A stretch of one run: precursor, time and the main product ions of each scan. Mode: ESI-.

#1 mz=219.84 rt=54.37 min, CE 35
128.9263	7
139.1376	10
146.9625	15
162.0230	23
163.9215	10
172.9644	39
175.0029	100
183.0056	11
183.8486	7
184.9274	41
204.1571	19
204.8578	47

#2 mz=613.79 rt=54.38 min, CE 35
310.2540	13
389.3754	24
500.3715	8
506.7579	56
510.1016	11
517.2639	12
518.5891	34
523.5272	11
539.3038	20
540.1318	26
551.4616	17
556.0323	18
567.0990	32
574.9113	34
576.8559	20
578.1932	41
595.1602	100
596.1019	12

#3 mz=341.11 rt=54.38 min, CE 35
154.9835	4
178.9649	18
198.0993	5
278.8026	6
281.2893	11
283.2085	10
287.3565	11
295.1650	17
297.0325	26
303.0023	10
304.0531	14
305.1253	30
306.3167	4
311.9550	5
313.1142	8
323.1899	100
324.1870	6
325.3107	8

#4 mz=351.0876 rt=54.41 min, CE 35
271.1751	100
272.2346	9

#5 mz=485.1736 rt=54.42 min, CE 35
152.9122	71
169.1030	57
223.0398	11
241.1351	81
305.2256	58
315.1269	100
333.1893	20
339.0731	12
357.1468	6
367.1504	5
371.0604	7
390.1006	12
439.1140	32
441.0738	9
447.3288	6
448.2878	13
449.0836	31
466.9195	49

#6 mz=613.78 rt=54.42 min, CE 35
203.2524	12
419.3311	11
427.1334	14
459.8178	32
461.2892	25
487.5556	17
517.3574	43
517.9893	10
534.3736	19
545.3703	10
548.8943	24
566.9024	19
567.8044	10
571.0179	13
572.7454	11
595.3755	100
596.9218	14
602.0057	32

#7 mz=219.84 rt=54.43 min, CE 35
161.0843	9
175.9716	16
182.8991	7
183.8889	4
188.9644	4
201.1068	43
201.9346	100
202.9468	4

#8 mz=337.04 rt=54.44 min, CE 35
257.1980	100
319.2208	10

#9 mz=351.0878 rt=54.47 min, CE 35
271.1847	100
272.2786	7

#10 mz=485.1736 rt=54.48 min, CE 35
152.9710	36
154.1922	7
169.0885	42
170.2213	5
240.9376	76
305.1321	35
313.2755	6
315.1407	100
333.2234	5
355.1478	5
431.8537	5
439.1922	28
441.1201	11
441.9201	5
449.1721	49
450.1702	31
466.9365	15
467.9448	5

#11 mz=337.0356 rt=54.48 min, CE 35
257.0737	100
293.2959	6
319.0932	7

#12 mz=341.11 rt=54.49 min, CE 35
178.9401	13
185.0778	7
245.2268	23
279.1953	6
295.0179	15
305.1056	11
323.2505	100

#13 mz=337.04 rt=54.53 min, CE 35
257.0683	100
319.2091	8

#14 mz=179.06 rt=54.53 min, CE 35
71.0916	5
88.8999	100
101.1329	4
105.9569	9
114.9682	9
118.9196	33
120.8486	5
130.9562	36
135.0079	85
141.8512	11
143.0555	100
149.0562	30
161.0101	60
164.1490	7

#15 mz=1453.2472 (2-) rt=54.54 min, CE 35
1436.1494	100

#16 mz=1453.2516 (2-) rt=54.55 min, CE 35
1435.9128	100

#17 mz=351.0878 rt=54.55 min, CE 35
271.1536	94
272.1845	100
273.1305	7
314.1449	8
316.0305	8

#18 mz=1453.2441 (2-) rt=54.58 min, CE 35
1435.8910	100
1958.6200	5

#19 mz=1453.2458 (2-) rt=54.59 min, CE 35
1436.1650	100

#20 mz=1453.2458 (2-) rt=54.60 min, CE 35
1423.1105	4
1435.7531	100

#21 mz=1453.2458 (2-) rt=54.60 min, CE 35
1436.4968	100

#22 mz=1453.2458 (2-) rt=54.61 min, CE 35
1437.0106	100

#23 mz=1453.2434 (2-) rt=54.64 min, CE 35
1435.8854	100

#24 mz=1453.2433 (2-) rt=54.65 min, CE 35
1427.6276	4
1435.7189	33
1436.3250	100

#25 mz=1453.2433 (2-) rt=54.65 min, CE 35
1436.4929	100

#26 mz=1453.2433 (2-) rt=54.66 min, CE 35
1435.7157	100

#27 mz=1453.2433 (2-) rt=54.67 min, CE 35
1436.9354	100

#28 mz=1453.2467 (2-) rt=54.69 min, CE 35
1436.5057	100
1437.3539	5
1992.9944	7

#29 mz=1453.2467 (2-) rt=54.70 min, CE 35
1435.8378	100

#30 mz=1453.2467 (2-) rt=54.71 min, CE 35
1436.9125	100

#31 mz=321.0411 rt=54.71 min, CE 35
241.1394	100
303.1021	6

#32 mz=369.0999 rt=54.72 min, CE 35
323.0645	100
351.2547	16

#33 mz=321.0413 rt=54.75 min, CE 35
241.0604	100

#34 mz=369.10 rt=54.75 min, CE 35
323.1817	100
351.1101	15

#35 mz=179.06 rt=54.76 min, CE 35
87.0250	5
88.9567	23
92.9874	15
114.9125	7
118.9182	52
121.8675	11
131.0528	45
134.0897	5
134.9565	32
142.9311	43
150.1124	7
150.9748	37
161.1379	100

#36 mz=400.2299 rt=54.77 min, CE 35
263.2594	4
281.3296	8
325.3181	100
329.0758	4
338.3745	44
344.0125	4
356.2181	23
362.1854	4
364.0831	47
382.3218	47

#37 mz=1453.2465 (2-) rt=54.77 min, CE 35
1437.4226	100

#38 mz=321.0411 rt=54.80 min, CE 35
241.1061	100
303.0865	5

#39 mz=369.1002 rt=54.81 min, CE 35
323.2025	100
325.2947	6
351.1910	16

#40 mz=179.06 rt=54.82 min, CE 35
59.0704	9
81.0896	11
88.9244	87
100.8895	4
119.0631	39
121.0954	12
123.1128	18
130.8446	55
143.0403	100
148.9626	24
150.0807	6
160.9888	53

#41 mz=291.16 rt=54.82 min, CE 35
213.1886	12
229.1682	18
247.1427	6
255.2797	14
273.1531	100

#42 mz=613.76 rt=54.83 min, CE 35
372.0482	22
398.3349	12
409.3864	23
517.1845	39
525.9481	23
528.2969	44
540.0780	21
567.9225	100
569.2040	37
577.1463	18
577.8182	9
579.5303	37
586.7634	51
593.2034	33
593.9822	40
595.7921	53
597.8181	22
604.5715	63

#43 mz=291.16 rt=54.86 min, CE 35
213.2003	16
229.2164	16
255.2118	11
273.2161	100

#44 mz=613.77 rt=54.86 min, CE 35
192.9136	6
386.8574	10
468.2401	31
489.0563	20
529.2497	7
541.3874	23
553.8885	42
555.7974	21
567.0469	100
568.2487	26
568.9662	35
571.2502	17
578.1537	9
580.6628	7
593.9592	30
595.0921	9
596.2645	25
597.1664	12

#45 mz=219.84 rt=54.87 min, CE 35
94.9974	21
110.1325	27
124.9607	15
137.1615	10
138.0181	34
145.0119	19
160.8222	100
173.0361	52
174.8999	94
175.9455	89
182.9297	10
184.0361	12
185.0973	28
188.9414	83
190.8877	56
204.2283	27
216.9128	9

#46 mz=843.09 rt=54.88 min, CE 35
494.1344	31
543.1804	23
611.8846	22
780.9168	10
784.7020	18
814.8868	14
817.0004	22
825.0545	100

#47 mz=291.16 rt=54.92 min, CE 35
213.1883	7
229.1488	14
255.1871	8
273.1683	100

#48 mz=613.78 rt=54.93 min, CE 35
394.3267	22
413.3006	12
421.3921	11
479.7816	12
513.0353	22
516.7470	29
521.3029	18
522.6312	19
539.9712	15
554.2346	29
555.3221	26
566.6357	15
567.8381	71
574.7714	29
577.1895	37
585.8983	16
595.8161	100
599.5200	12

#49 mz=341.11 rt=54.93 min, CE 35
100.9748	5
142.9307	14
157.1261	6
178.9437	34
214.7717	6
259.0746	4
268.8654	4
283.1373	5
295.0581	15
295.8589	8
297.3171	38
303.1910	5
305.2891	11
307.2739	5
309.0671	4
323.3102	100
324.0374	6

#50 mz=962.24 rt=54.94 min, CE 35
676.3223	26
730.6117	62
731.7521	84
847.0284	69
860.3019	35
905.5645	34
930.7187	16
953.3779	100

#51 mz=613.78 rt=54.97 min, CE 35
330.9212	16
338.7562	13
345.1719	19
419.4942	13
427.1364	15
439.0098	15
449.0640	16
521.3925	16
526.1784	44
529.8928	19
539.1469	13
541.2236	45
567.0239	23
567.9755	19
588.3168	26
595.0843	100
595.7693	31
604.6768	11

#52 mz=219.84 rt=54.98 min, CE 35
73.1048	14
92.9803	32
129.1192	8
131.0442	12
134.0929	25
139.1272	26
145.0160	9
147.1893	45
151.0129	10
162.8027	30
173.0174	11
183.9686	14
185.0093	32
191.2079	100
198.9873	21
204.9274	13
206.2024	29

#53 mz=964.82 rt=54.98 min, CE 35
691.9379	100
836.9349	17
882.7256	34
884.9959	13
894.8568	65
946.1677	51
946.8311	54

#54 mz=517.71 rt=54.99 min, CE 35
302.3562	4
360.0230	5
422.0676	7
431.1469	7
443.1744	7
443.7900	23
446.1724	16
454.1545	17
463.2737	7
471.3820	27
481.5490	9
482.3026	100
499.2162	33
509.5220	9

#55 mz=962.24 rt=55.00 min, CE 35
652.6888	17
847.2400	100
903.5614	13
904.7543	15
908.8946	20
917.2983	51
919.0281	23
943.6036	34

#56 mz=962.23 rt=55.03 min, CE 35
799.9885	52
900.4955	44
918.4268	49
926.0595	35
931.6215	13
939.5725	100
943.4273	41
945.9094	37

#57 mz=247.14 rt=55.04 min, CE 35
229.1628	100

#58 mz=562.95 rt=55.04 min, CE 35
162.9268	9
312.1100	23
367.3752	14
421.4594	19
455.1299	15
469.3925	20
490.2610	9
501.2787	34
516.9677	39
519.2912	14
524.1712	12
525.2690	42
526.2064	34
527.0264	22
543.1198	18
544.1556	9
545.1157	100
553.5264	14

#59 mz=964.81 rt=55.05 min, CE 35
868.7052	29
880.7950	13
920.8571	30
931.4999	100
955.6218	48

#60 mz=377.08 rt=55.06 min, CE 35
125.0131	13
160.9077	57
179.0878	17
215.0029	13
251.0348	12
291.0389	17
297.0923	41
305.0776	13
306.1116	9
315.3658	8
317.2410	9
331.2864	34
333.0811	21
334.1962	20
340.2260	9
341.1087	25
342.3673	13
358.8812	100

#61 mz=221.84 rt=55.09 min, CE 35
161.0814	6
176.9291	6
177.9739	13
185.1326	8
185.9526	6
191.1863	6
203.0295	11
203.8115	100

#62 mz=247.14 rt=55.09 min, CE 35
229.2239	100

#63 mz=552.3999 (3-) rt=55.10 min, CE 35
233.6956	29
333.9867	29
376.0697	52
405.1558	39
456.0007	50
463.9457	29
480.0314	38
482.2794	28
487.9922	22
491.9451	26
495.0729	79
496.3176	61
505.8991	100
513.9971	83
515.2144	64
516.3082	60
534.0919	82
535.1164	30

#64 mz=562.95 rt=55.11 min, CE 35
240.0801	12
248.1363	14
315.1135	20
333.1911	12
382.2983	29
454.2341	13
489.3982	11
504.1172	13
508.1857	16
517.2770	61
518.1097	9
519.3358	53
525.7742	100
526.6602	23
527.3834	10
528.1817	8
544.5482	75
545.2162	33

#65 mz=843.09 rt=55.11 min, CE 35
580.2825	50
783.3856	100
787.4340	50
806.6126	42
819.3774	54
824.5428	69

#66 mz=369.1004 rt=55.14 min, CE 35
289.1917	12
323.1273	100
351.2911	14

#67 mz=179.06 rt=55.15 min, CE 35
58.9523	5
87.0516	11
88.8931	100
93.1012	16
96.9115	17
99.0734	8
101.0127	6
112.9561	14
117.1593	9
118.9541	43
124.8360	5
131.0263	20
134.9943	77
135.8379	7
137.0461	6
143.0466	37
151.1197	42
161.0952	59

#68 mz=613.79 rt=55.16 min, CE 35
240.1637	12
297.1256	44
315.3870	17
371.9982	18
465.0555	61
523.7581	9
529.8925	36
539.0840	13
546.6978	56
548.8544	18
567.7136	95
568.6489	100
569.4067	58
576.3021	32
577.7733	71
596.0527	72
604.3989	14
605.0651	88

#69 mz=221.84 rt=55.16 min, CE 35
120.9617	15
124.8459	10
131.0565	13
136.8721	7
147.0718	9
163.0266	9
177.0781	23
178.0254	47
184.9696	9
193.0355	6
203.9355	100
204.8996	8

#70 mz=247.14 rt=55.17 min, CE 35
167.1383	4
229.1733	100

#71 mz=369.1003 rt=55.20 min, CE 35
289.1832	22
323.1645	100
332.9429	7
351.2152	19

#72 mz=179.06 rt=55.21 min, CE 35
58.8941	17
86.9792	59
88.9466	97
100.8842	34
105.0170	6
113.0842	21
118.8715	49
124.8415	7
133.9701	53
134.9126	100
143.0404	83
147.1797	21
148.9349	28
151.0715	28
161.0948	60

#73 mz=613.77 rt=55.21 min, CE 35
270.8901	13
286.9957	39
307.0480	14
408.8940	10
467.4807	31
505.8605	26
528.0322	16
542.1988	16
555.7193	26
567.0580	19
567.7880	14
570.0767	11
580.9061	28
590.2986	29
592.9590	12
593.9879	11
595.0433	45
595.9744	100

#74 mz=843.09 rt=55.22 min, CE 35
511.2887	100
635.4094	51
679.6015	30
701.1468	52
721.1240	32
727.3901	97
739.0513	94
822.7285	81

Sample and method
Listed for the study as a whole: food metagenome, blank sample
Mass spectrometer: LTQ-FT (Thermo Fisher Scientific)
Run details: organism: food metagenome; food: Liquid milk
Project: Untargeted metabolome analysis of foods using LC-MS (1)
